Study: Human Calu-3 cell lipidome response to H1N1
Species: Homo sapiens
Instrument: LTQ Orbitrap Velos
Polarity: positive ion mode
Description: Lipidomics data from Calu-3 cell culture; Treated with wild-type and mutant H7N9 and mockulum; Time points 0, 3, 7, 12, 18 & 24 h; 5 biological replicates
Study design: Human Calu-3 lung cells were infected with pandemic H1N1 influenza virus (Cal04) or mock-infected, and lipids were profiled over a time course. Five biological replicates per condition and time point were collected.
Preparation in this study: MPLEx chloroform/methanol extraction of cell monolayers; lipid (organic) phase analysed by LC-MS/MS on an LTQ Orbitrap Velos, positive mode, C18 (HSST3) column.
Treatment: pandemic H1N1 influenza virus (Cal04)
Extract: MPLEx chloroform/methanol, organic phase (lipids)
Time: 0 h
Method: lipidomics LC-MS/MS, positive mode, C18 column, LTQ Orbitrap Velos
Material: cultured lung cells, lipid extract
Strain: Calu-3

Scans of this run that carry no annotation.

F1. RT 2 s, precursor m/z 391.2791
113.060 24
148.919 96
166.967 11
261.070 24
279.108 100

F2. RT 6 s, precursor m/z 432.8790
208.946 7
210.848 10
318.909 13
320.877 100
322.879 79

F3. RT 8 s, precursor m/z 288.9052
106.071 13
178.046 5
199.017 5
229.081 6
243.784 10
244.868 5
253.220 9
261.936 100
271.073 13
279.962 7

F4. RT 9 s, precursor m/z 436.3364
98.983 100
140.989 5
210.947 34
212.944 19
318.852 9
320.849 10
371.739 7
408.783 7
409.781 100
419.776 22

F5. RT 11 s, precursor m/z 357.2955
115.037 7
227.922 8
267.964 37
278.810 13
288.805 9
316.854 100
326.849 28
333.888 37
343.884 8
348.880 8

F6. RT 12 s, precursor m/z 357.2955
113.145 13
114.967 39
132.964 22
227.038 18
245.121 100
312.159 10
315.909 11
330.898 5
339.147 8
340.148 11

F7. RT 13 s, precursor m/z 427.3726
101.058 48
111.043 100
128.952 5
129.053 83
136.060 6
147.063 7
164.922 4
185.114 4
269.208 11
286.831 7

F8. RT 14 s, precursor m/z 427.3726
111.032 3
129.062 13
269.134 100
287.261 23
408.984 5
410.181 4

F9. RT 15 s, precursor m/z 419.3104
138.991 12
140.989 15
149.021 16
318.852 42
320.850 39
365.743 21
369.740 100
379.735 51
396.787 15
409.781 54

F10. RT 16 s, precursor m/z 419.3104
127.118 49
149.006 8
275.143 100
293.118 51
377.962 6
378.816 14
383.345 5
391.816 19
401.116 17
401.881 7

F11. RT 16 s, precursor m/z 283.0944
95.084 22
109.100 20
123.115 13
151.027 20
153.025 22
171.868 19
189.879 16
227.922 50
259.967 69
278.810 100

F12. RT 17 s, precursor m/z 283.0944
149.097 5
155.199 6
177.154 6
223.133 6
237.172 5
241.965 10
247.171 30
255.144 6
265.172 100
266.266 12

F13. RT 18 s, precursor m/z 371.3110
101.059 38
111.043 100
129.053 87
147.063 18
195.033 14
285.006 37
348.899 86
355.065 35
358.893 9
365.744 15

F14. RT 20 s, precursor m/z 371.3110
128.987 26
147.000 26
241.102 32
259.133 100
330.851 3
353.146 7
354.091 5
355.103 54

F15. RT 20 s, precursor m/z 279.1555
95.085 14
98.974 45
109.100 20
137.129 16
149.021 100
179.033 17
201.044 21
209.894 17
255.952 21
261.218 23

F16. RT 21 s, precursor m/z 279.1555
149.018 20
166.980 12
204.977 100
233.092 6
237.904 7
238.801 4
243.238 5
251.224 10
261.064 25
262.022 7

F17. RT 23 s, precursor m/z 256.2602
119.110 6
125.150 8
173.133 9
197.100 10
215.934 15
220.191 20
221.091 17
233.942 5
238.183 100
239.271 46

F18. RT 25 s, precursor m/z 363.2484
99.092 24
149.036 19
247.046 100
265.138 32
302.973 4
321.799 5
322.812 4
344.976 27
346.019 4

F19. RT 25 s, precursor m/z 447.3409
138.991 7
149.021 13
179.033 18
181.030 5
316.855 5
318.853 13
356.894 12
358.894 52
407.783 100
417.778 21

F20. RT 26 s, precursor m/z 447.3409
99.009 13
141.054 77
149.034 17
287.875 15
289.039 100
302.796 11
307.163 67
429.306 30
430.897 74
438.347 10

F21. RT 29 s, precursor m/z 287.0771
171.095 4
176.974 100
205.005 9
225.077 4
227.036 10
243.028 7
250.980 5
257.260 5
269.067 13
270.103 13

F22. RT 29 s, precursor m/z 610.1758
149.043 19
221.081 27
239.091 14
281.047 14
285.006 29
299.057 16
318.852 6
355.065 100
400.978 10
415.033 10

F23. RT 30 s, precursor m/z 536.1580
149.043 65
167.053 10
221.081 12
223.061 11
281.047 92
299.058 100
341.013 12
344.972 25
359.023 15
415.032 50

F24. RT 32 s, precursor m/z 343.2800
229.920 44
231.919 19
239.916 11
280.807 10
290.803 12
316.853 18
318.855 7
319.853 12
320.850 100
330.846 25

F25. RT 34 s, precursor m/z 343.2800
101.115 20
118.969 47
231.085 100
240.304 21
243.185 43
269.130 18
301.942 21
302.713 19
325.298 46
326.181 20

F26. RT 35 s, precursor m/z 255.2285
95.118 3
171.114 4
185.200 3
195.068 12
199.122 4
209.197 6
213.928 5
219.172 25
237.128 100
238.057 5

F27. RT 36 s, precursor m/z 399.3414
101.058 26
111.043 85
129.053 80
143.008 12
199.070 100
255.192 13
299.158 34
367.741 31
376.748 11
377.735 14

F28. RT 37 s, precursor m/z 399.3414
129.024 14
199.072 11
255.123 100
273.186 22
299.121 84
335.974 4
338.911 7
357.787 6
358.695 6
380.680 5

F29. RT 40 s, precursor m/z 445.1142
138.990 7
149.043 7
179.032 17
316.852 24
326.851 7
341.011 15
356.896 69
359.024 19
405.785 100
415.780 23

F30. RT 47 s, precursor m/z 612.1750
149.042 17
221.081 36
229.920 18
281.047 15
285.005 24
287.002 16
355.065 59
356.066 28
357.063 100
402.978 16

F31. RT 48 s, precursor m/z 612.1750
355.137 71
356.076 35
357.050 100
371.224 8
373.079 9
551.930 10
567.994 8
579.218 9
593.898 10
594.999 21

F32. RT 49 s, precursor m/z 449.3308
179.032 10
181.031 12
318.853 10
320.850 10
358.893 31
359.898 8
360.892 30
408.783 14
409.782 100
419.777 25

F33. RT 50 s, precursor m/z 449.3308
361.866 28
378.078 31
385.926 42
389.706 27
393.348 32
407.849 34
408.784 38
431.304 66
432.071 100
433.058 59

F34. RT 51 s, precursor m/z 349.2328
148.900 35
233.019 100
247.157 43
264.995 40
285.912 17
287.139 16
303.320 14
307.968 23
331.147 34
331.890 19

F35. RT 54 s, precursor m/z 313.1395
101.058 32
111.043 84
129.053 76
183.099 67
255.884 52
271.165 38
276.813 48
280.809 100
289.810 42
290.802 66

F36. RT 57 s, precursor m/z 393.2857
113.061 32
149.040 29
150.027 36
262.131 34
280.199 63
281.181 82
332.960 25
351.934 29
365.848 44
375.188 100

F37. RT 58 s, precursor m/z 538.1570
281.065 7
282.078 6
282.989 9
474.831 4
493.894 4
496.786 4
505.042 37
519.979 11
521.147 100
521.961 5

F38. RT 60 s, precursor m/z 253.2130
193.082 12
195.138 18
197.146 6
207.152 17
211.100 7
211.925 6
217.157 25
225.016 6
235.118 100
236.252 13

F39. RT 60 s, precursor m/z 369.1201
149.043 4
327.073 81
346.902 4
369.120 100

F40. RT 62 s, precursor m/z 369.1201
147.123 8
281.047 26
293.150 12
309.353 9
311.007 12
324.864 11
326.997 100
327.989 17
350.882 25
352.126 21

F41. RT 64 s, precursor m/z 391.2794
71.106 6
113.074 31
148.978 90
166.979 19
260.967 23
279.114 100

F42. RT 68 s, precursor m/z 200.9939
100.955 11
108.043 8
115.979 8
118.966 15
133.989 9
142.002 9
157.025 14
159.004 7
159.968 100
177.978 26

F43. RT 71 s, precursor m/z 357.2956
115.037 21
227.922 6
267.964 39
298.843 5
316.853 100
317.855 3
326.849 24

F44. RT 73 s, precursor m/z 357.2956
115.057 35
132.911 17
227.056 21
245.117 100
296.961 5
315.793 12
316.873 7
335.268 3
338.991 12
340.076 11

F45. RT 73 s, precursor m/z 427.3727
101.058 50
111.043 100
129.053 74
136.060 9
147.063 8
269.207 6

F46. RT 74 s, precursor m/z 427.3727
128.958 13
269.132 100
287.114 27
410.068 3

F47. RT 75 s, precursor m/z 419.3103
127.127 56
149.020 16
275.020 100
293.190 45
358.875 9
359.952 7
378.839 12
400.961 9
401.910 16
402.836 7

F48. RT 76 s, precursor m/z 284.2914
186.934 10
222.902 9
224.142 11
225.165 11
230.215 7
238.282 14
243.003 24
248.225 39
266.186 100
267.158 85

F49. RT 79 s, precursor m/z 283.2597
171.064 6
173.002 5
213.191 7
223.026 6
227.205 5
241.969 14
247.206 27
248.196 5
265.155 100
266.333 10

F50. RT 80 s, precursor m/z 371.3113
101.058 37
111.043 100
129.053 92
138.991 9
147.064 14
195.033 14
285.005 24
316.851 8
348.899 11
355.066 8

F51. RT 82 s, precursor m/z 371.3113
111.121 4
129.005 20
147.031 24
241.126 28
259.174 100
353.092 6
354.122 3
355.118 28

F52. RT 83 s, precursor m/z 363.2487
99.082 24
148.999 24
247.080 100
265.191 21
318.983 3
345.077 18
346.252 4

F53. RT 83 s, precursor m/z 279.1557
109.100 18
121.099 18
149.021 100
179.031 19
229.920 15
234.892 23
243.207 17
261.179 15
261.218 22
279.157 39

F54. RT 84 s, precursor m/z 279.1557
149.004 17
166.955 13
203.795 3
205.035 100
219.183 9
221.802 3
237.076 3
237.912 15
261.090 14

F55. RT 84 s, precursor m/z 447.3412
138.990 5
149.021 10
179.032 16
181.032 5
316.855 7
318.851 15
356.895 12
358.894 49
407.783 100
417.779 24

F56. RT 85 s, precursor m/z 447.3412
141.142 79
149.031 11
289.277 70
307.266 33
343.150 14
387.021 8
403.013 12
429.055 33
430.017 40
431.105 100

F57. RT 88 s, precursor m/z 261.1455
107.055 22
198.920 19
205.141 21
216.892 98
217.910 29
219.803 37
233.129 21
243.206 100
244.131 83
245.228 20

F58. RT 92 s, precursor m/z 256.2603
150.061 9
196.090 14
210.876 24
212.859 9
215.080 21
215.844 33
220.146 12
221.062 18
238.235 80
239.193 100

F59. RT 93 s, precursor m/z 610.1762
149.043 17
221.081 31
239.091 15
281.047 17
285.006 29
299.057 18
355.065 100
400.978 13
415.031 8
418.988 7

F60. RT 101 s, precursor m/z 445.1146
138.991 13
149.042 11
179.033 17
316.854 25
341.011 20
356.895 63
359.023 23
387.775 8
405.785 100
415.781 19

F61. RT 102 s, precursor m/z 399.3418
101.058 34
101.094 8
111.043 76
129.053 69
143.008 13
199.070 100
255.192 10
299.157 35
367.739 15
377.735 11

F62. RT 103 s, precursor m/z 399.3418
129.046 12
199.078 12
255.129 100
273.219 28
299.173 79
338.841 5
355.097 4
380.988 9
381.861 8
383.008 6

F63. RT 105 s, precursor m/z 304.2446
208.114 15
215.194 15
222.260 27
232.247 20
243.924 14
245.170 25
264.079 17
276.925 17
286.107 18
287.172 100

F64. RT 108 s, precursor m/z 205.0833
121.122 5
123.105 17
134.922 27
149.086 100
163.164 22
164.019 61
187.142 65

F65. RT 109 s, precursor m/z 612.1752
149.043 22
221.081 30
281.048 14
283.045 13
285.006 18
287.003 21
355.065 70
356.067 42
357.063 100
402.978 16

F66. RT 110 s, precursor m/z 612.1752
221.075 7
282.112 6
355.125 65
356.084 22
357.044 100
373.207 8
568.431 6
579.210 10
593.926 7
595.088 19

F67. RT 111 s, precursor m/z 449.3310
109.074 9
181.030 15
271.119 6
320.850 7
358.893 30
360.892 31
407.774 6
409.781 100
412.215 5
419.777 19

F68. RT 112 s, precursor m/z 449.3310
340.098 21
360.050 14
405.238 32
405.852 28
406.830 19
408.716 22
416.946 18
431.142 100
431.988 65
432.944 61

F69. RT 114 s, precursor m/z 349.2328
99.110 19
149.084 41
233.181 100
247.156 51
251.181 18
263.251 18
265.017 32
321.206 24
331.146 85
331.973 26

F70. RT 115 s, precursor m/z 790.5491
605.617 100
619.913 11
648.541 9
669.126 9
717.234 7
730.111 35
759.301 28
772.517 35
781.401 15
786.609 19

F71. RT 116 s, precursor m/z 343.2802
229.920 11
240.229 5
279.974 3
302.840 7
316.853 17
318.851 6
319.853 9
320.850 100
330.845 28
343.283 5

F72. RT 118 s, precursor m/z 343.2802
101.069 18
118.963 23
231.151 100
240.292 44
243.191 63
283.060 18
301.800 44
302.944 21
325.104 67
326.022 33

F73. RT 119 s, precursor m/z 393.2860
149.003 41
149.947 43
150.962 22
262.188 20
280.267 40
281.252 100
333.133 25
357.122 19
375.196 72
375.966 37

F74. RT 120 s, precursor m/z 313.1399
101.059 34
111.042 87
129.053 100
183.100 75
189.945 22
202.917 24
255.885 78
271.164 32
280.809 75
290.805 32

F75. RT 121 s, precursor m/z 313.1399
91.018 21
148.980 31
183.078 48
205.037 100
235.240 18
239.058 32
267.146 33
271.075 26
271.887 46
295.270 73

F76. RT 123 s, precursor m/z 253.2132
211.909 7
229.920 100
239.915 32
253.212 14

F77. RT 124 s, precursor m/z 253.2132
137.117 5
139.121 5
165.167 8
175.093 7
193.180 5
195.145 16
211.130 8
211.958 4
235.144 100
235.897 6

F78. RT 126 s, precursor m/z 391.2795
113.036 27
148.990 84
166.964 16
261.019 26
279.109 100

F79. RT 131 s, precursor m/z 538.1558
281.005 4
282.166 7
283.072 11
440.112 4
478.073 4
496.654 3
505.142 38
519.850 8
521.101 100

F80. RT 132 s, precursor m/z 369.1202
259.150 13
281.058 33
283.069 7
283.968 11
284.912 7
309.041 12
325.071 7
327.071 100
328.023 25
350.974 40

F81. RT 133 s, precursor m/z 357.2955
115.037 22
227.921 7
267.964 38
298.842 4
316.854 100
317.854 5
326.849 31

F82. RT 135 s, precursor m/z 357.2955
113.122 8
115.014 33
132.995 22
227.193 15
245.088 100
296.898 4
315.894 8
316.835 5
338.985 13
340.081 11

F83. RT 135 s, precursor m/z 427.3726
101.058 52
111.042 100
129.053 65
136.060 11
147.064 5
269.206 7

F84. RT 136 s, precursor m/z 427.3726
111.061 4
129.053 14
269.171 100
287.192 26
410.177 3

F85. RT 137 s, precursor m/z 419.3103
127.079 61
148.928 11
275.183 100
293.136 66
321.096 8
359.941 9
378.836 17
391.796 8
401.123 19
402.063 13

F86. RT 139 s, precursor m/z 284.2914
129.050 6
177.036 10
223.146 10
229.264 9
239.186 16
240.082 7
256.303 12
257.043 7
266.231 75
267.180 100

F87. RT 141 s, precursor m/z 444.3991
380.825 26
382.171 18
383.890 41
385.411 24
390.051 16
403.978 18
426.145 100
427.346 54
428.328 23
429.117 31

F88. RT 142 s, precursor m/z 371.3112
101.058 36
111.042 96
129.053 100
147.063 25
195.033 25
285.004 17
316.854 11
348.899 10
355.064 23
361.955 7

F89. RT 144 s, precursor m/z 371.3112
129.014 18
147.042 19
241.055 34
259.146 100
353.006 6
354.035 5
355.082 33

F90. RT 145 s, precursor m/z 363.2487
99.056 27
148.987 23
247.026 100
265.168 25
323.085 3
345.075 9
346.091 4

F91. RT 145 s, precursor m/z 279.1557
109.100 21
149.022 100
179.032 34
181.031 20
198.894 42
201.044 14
255.182 13
255.912 28
261.181 15
261.217 27

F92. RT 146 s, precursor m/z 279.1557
149.020 22
166.988 10
205.053 100
218.883 5
238.851 3
261.142 25

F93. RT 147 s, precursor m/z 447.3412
138.991 5
149.021 8
179.033 14
181.031 7
316.854 5
318.852 17
356.895 19
358.894 50
407.783 100
417.778 19

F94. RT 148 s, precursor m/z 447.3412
141.010 92
288.329 33
289.153 100
307.228 81
349.064 12
367.947 8
405.927 21
429.098 29
430.023 29
431.101 98

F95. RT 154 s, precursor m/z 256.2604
162.099 10
195.051 11
197.102 7
210.098 13
211.096 12
214.840 26
215.984 9
220.195 29
238.206 100
239.197 70

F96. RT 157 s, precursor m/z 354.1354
152.998 7
197.057 5
261.018 100
273.087 7
274.095 9
321.916 3
330.916 8
331.911 7

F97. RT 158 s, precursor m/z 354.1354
160.011 14
189.208 10
247.136 94
261.040 12
308.160 12
310.127 75
322.207 12
335.412 15
336.188 53
337.109 100

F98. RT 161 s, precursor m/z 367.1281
90.054 9
114.036 7
116.069 7
160.040 100
176.068 7
208.094 8
217.061 45
220.040 17
234.055 8
335.101 26

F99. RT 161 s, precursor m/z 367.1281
160.003 100
208.044 20
232.030 5
335.086 20

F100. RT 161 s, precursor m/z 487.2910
263.043 10
319.105 57
375.167 100
431.228 3

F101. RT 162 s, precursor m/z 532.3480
319.105 4
375.167 100
431.229 82
487.290 30
532.348 6

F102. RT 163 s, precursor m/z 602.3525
227.224 4
414.264 10
431.289 8
487.311 100
539.369 6
566.499 9
567.442 11
584.439 31
585.434 9
593.171 4

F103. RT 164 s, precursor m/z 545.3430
324.081 15
380.269 13
500.465 25
509.515 22
510.340 36
517.360 24
527.336 100
528.164 28
536.547 25
537.209 17

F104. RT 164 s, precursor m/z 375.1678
263.043 47
319.105 100
375.167 56

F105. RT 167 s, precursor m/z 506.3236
299.036 4
320.106 5
321.115 5
375.179 6
376.171 64
377.173 100
431.219 7
432.231 30
433.234 94
489.295 27

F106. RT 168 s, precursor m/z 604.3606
116.069 100
117.072 30
118.073 7
118.085 25
375.167 20
431.228 13
487.289 3

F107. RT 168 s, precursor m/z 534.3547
263.038 3
375.167 11
376.170 74
377.173 90
431.225 4
432.231 39
433.234 100
488.292 6
489.296 46
534.349 9

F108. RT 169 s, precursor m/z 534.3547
432.213 8
433.215 16
488.361 14
489.307 100

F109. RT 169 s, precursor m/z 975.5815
263.043 9
264.047 5
319.105 36
320.108 30
321.111 8
375.166 95
376.170 100
377.173 35
431.228 8
432.231 10

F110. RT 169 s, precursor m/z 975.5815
319.191 9
375.169 57
376.193 52
377.149 19
431.246 33
432.256 47
433.255 21
487.333 63
488.328 100
489.318 57

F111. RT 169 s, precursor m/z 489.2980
319.104 8
320.108 22
321.111 20
375.169 9
376.171 67
377.173 100
433.234 12

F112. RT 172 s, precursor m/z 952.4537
471.270 11
613.240 19
631.592 15
878.924 13
896.360 18
907.549 11
916.124 11
916.986 12
934.639 100
935.527 96

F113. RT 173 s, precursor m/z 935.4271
319.161 4
375.120 41
431.219 41
449.168 5
487.257 100
917.551 5

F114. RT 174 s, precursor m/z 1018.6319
533.170 28
854.121 30
916.500 23
963.629 22
973.787 34
974.770 24
983.565 24
1000.534 100
1002.139 30
1013.491 29

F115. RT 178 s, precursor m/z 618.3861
132.100 100
375.167 54
431.228 33
487.290 8

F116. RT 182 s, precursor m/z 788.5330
184.061 46
449.371 6
524.665 7
573.503 6
601.370 6
603.483 100
650.547 6
690.640 9
770.349 40
771.341 7

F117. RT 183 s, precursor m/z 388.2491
133.084 100
177.110 27
221.135 4
283.171 4
327.197 4
371.222 19

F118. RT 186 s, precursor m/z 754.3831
267.210 6
268.101 100
393.347 4
488.365 10
613.574 7
617.511 12
719.461 12
736.412 22
737.483 28
745.546 6
